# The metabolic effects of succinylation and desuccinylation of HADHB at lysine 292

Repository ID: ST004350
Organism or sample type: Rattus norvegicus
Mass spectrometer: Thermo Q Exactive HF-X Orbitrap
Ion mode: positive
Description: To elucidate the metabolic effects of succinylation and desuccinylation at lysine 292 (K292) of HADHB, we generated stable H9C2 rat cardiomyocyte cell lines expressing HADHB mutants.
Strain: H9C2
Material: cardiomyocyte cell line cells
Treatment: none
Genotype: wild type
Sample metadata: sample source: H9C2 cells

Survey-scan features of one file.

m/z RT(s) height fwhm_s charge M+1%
457.6581 200 1.4e6 9 - -
615.9958 200 1.4e6 5 3 132
413.6464 200 1.2e6 5 - -
571.8221 200 9.2e5 6 - -
413.4470 200 9.2e5 4 - -
787.1742 200 8.3e5 3 - -
111.1170 200 1.0e7 6 1 10
557.5696 200 8.1e6 10 2 87
462.4955 200 3.0e6 14 - -
142.1225 200 2.9e6 7 - -
743.0869 200 2.7e6 7 3 94
144.9824 200 2.0e6 110 - -
572.0720 200 1.3e6 7 - -
457.8585 200 1.3e6 6 - -
316.5803 200 1.0e6 11 - -
94.5462 200 8.4e5 25 - -
188.1279 201 5.9e6 5 - -
170.1171 201 4.8e6 6 - -
446.8541 201 4.6e6 7 - -
575.1318 201 3.3e6 12 1 31
210.1095 201 2.8e6 6 - -
300.0898 201 2.8e6 7 - -
679.0498 201 1.7e6 5 3 142
501.7565 201 1.4e6 5 2 60
289.0675 201 1.4e6 10 - -
209.1154 201 8.7e5 4 - -
288.0689 202 1.0e7 9 - -
530.7677 202 4.1e6 5 2 55
558.3210 202 3.5e6 7 - -
174.1128 202 1.6e6 7 - -
139.0756 202 1.5e6 29 - -
579.9515 202 1.4e6 4 - -
470.1596 202 1.1e6 5 - -
416.0949 202 9.9e5 6 - -
83.0862 202 8.6e5 8 - -
123.1169 203 4.2e6 7 - -
169.1222 203 2.2e6 14 - -
447.0572 203 1.9e6 7 - -
351.8633 203 1.8e6 5 3 66
663.0033 203 1.7e6 5 3 83
579.2813 203 1.6e6 4 - -
743.7493 203 1.6e6 6 - -
615.9878 203 1.6e6 4 - -
610.9901 203 1.2e6 6 - -
111.5190 203 1.1e6 7 - -
272.1849 203 1.0e6 5 - -
706.3650 203 9.9e5 6 - -
495.2393 203 9.7e5 5 - -
107.0857 203 2.6e6 10 - -
610.3135 203 2.3e6 4 3 67
126.0918 203 1.2e6 8 - -
158.9865 203 1.1e6 76 - -
744.0868 203 9.8e5 5 - -
462.9962 203 9.3e5 5 - -
135.0807 203 8.7e5 29 - -
559.3203 204 4.5e6 7 2 67
459.7672 204 1.7e6 5 - -
206.0404 204 8.5e5 35 - -
520.3314 205 5.9e6 5 - -
761.1948 205 3.4e6 11 1 42
199.0945 205 3.3e6 24 - -
513.2997 205 1.8e6 5 3 98
298.1090 205 1.6e6 5 - -
204.1235 205 1.5e6 8 - -
442.5104 205 1.4e6 4 - -
503.3064 205 1.1e6 5 - -
258.1155 205 3.1e6 9 - -
202.0905 205 1.9e6 4 - -
460.0171 205 1.7e6 6 - -
224.0742 205 1.6e6 4 - -
420.1794 205 1.0e6 6 - -
211.0944 205 9.0e5 8 - -
170.0814 206 1.2e6 7 - -
453.3427 206 1.2e6 5 - -
285.1237 206 1.1e6 3 - -
322.1757 207 4.0e6 5 - -
390.5335 207 2.8e6 6 3 83
438.1363 207 2.4e6 11 - -
211.1446 207 2.3e6 5 - -
128.1070 207 2.0e6 8 - -
559.9087 207 1.5e6 7 - -
269.1354 207 1.2e6 23 - -
138.0550 207 1.2e6 11 - -
495.4464 207 1.0e6 8 - -
260.1859 208 2.3e6 5 - -
295.0754 208 1.9e6 12 - -
222.1700 208 1.7e6 182 - -
112.8960 208 1.5e6 15 - -
151.0968 208 1.4e6 30 - -
195.0999 208 1.4e6 19 - -
110.0250 208 1.2e6 5 - -
597.3588 208 1.1e6 4 - -
328.0103 208 1.1e6 6 - -
611.1828 208 1.0e6 10 - -
177.1119 208 9.9e5 18 - -
137.0597 208 9.0e5 37 - -
407.2014 209 2.5e6 6 2 73
495.6122 209 1.7e6 6 - -
228.1049 209 1.3e6 4 - -
375.1277 209 1.2e6 3 - -
85.0846 209 9.9e5 5 - -
353.0751 209 6.8e6 10 - -
706.2265 209 6.3e6 8 - -
505.4942 209 5.4e6 10 - -
727.2121 209 5.4e6 8 - -
391.0733 209 3.5e6 10 - -
177.1021 209 2.9e6 9 - -
605.4979 209 2.8e6 6 - -
414.2107 209 1.8e6 10 - -
540.7885 209 1.5e6 17 - -
116.0331 209 1.3e6 7 - -
149.1177 209 1.2e6 8 - -
262.1459 209 1.2e6 8 - -
274.1113 209 1.2e6 4 - -
89.0796 209 9.3e5 7 - -
157.1223 209 8.4e5 34 - -
387.1433 210 1.1e7 5 1 24
94.0658 210 9.0e6 143 - -
110.5224 210 4.2e6 91 - -
442.7210 210 3.9e6 5 2 45
441.0896 210 3.5e6 5 - -
605.6653 210 2.5e6 5 - -
531.5039 210 2.4e6 7 - -
505.8967 210 2.2e6 7 - -
357.1172 210 1.9e6 10 - -
710.5045 210 1.6e6 4 - -
250.1104 210 1.5e6 4 - -
219.0009 210 1.2e6 8 - -
357.9355 210 1.2e6 4 - -
375.0692 210 1.1e6 9 - -
199.1324 210 8.9e5 12 - -
128.0530 211 9.3e6 10 - -
531.3001 211 4.9e6 5 - -
505.2934 211 3.7e6 8 - -
564.3591 211 3.6e6 7 - -
798.9108 211 3.0e6 4 - -
558.3122 211 2.8e6 5 - -
290.1429 211 2.2e6 6 - -
204.1049 211 1.2e6 9 - -
96.0449 211 1.1e6 68 - -
188.1431 211 1.0e6 9 - -
102.0381 211 8.5e5 4 - -
91.0545 212 6.8e6 3 - -
505.6964 212 3.9e6 9 - -
684.0544 212 2.7e6 4 - -
631.3633 212 2.6e6 10 2 96
521.7932 212 2.2e6 6 - -
417.0258 212 1.7e6 7 - -
459.3292 212 1.4e6 4 - -
464.2072 212 1.2e6 10 - -
106.0502 212 9.9e5 105 - -
251.0472 212 9.6e5 35 - -
88.2808 212 9.1e6 10 - -
80.0500 212 8.7e6 121 - -
397.0813 212 4.1e6 10 1 20
192.1023 212 3.8e6 6 - -
312.1260 212 2.9e6 9 - -
263.0846 212 2.9e6 7 - -
189.0691 212 2.9e6 10 - -
631.6171 212 2.8e6 10 - -
707.2228 212 2.4e6 8 - -
579.8019 212 2.0e6 8 2 87
129.0914 212 2.0e6 17 - -
728.2116 212 1.9e6 8 - -
446.8541 212 1.8e6 4 - -
351.3949 212 1.6e6 5 - -
87.0268 212 1.4e6 8 - -
604.3709 212 1.4e6 4 - -
176.0709 212 1.4e6 7 - -
106.0655 212 9.6e5 56 - -
206.9916 212 9.3e5 12 - -
549.8076 213 1.0e7 5 2 61
263.1213 213 6.6e6 10 1 20
270.1120 213 6.3e6 5 1 26
217.0639 213 5.1e6 10 - -
472.6088 213 3.9e6 7 3 87
726.7177 213 3.7e6 4 3 110
622.9636 213 2.9e6 5 3 95
559.7952 213 2.7e6 5 - -
220.0426 213 2.7e6 10 - -
142.0325 213 2.2e6 10 - -
88.5279 213 2.0e6 10 - -
113.0299 213 1.8e6 9 - -
577.3220 213 1.7e6 6 - -
354.8508 213 1.6e6 4 - -
88.5313 213 1.5e6 9 - -
203.0820 213 1.4e6 6 - -
253.1311 213 1.4e6 7 - -
208.0969 213 1.3e6 6 - -
112.0221 213 1.3e6 11 - -
224.5348 213 1.2e6 5 - -
150.0584 213 1.2e6 36 - -
206.0403 213 1.1e6 30 - -
216.5493 213 1.0e6 7 - -
165.0910 213 9.9e5 6 - -
664.1228 213 9.0e5 7 - -
152.0165 214 1.7e6 8 - -
544.3061 214 1.6e6 5 - -
416.8249 214 1.6e6 10 - -
566.3135 214 1.3e6 10 - -
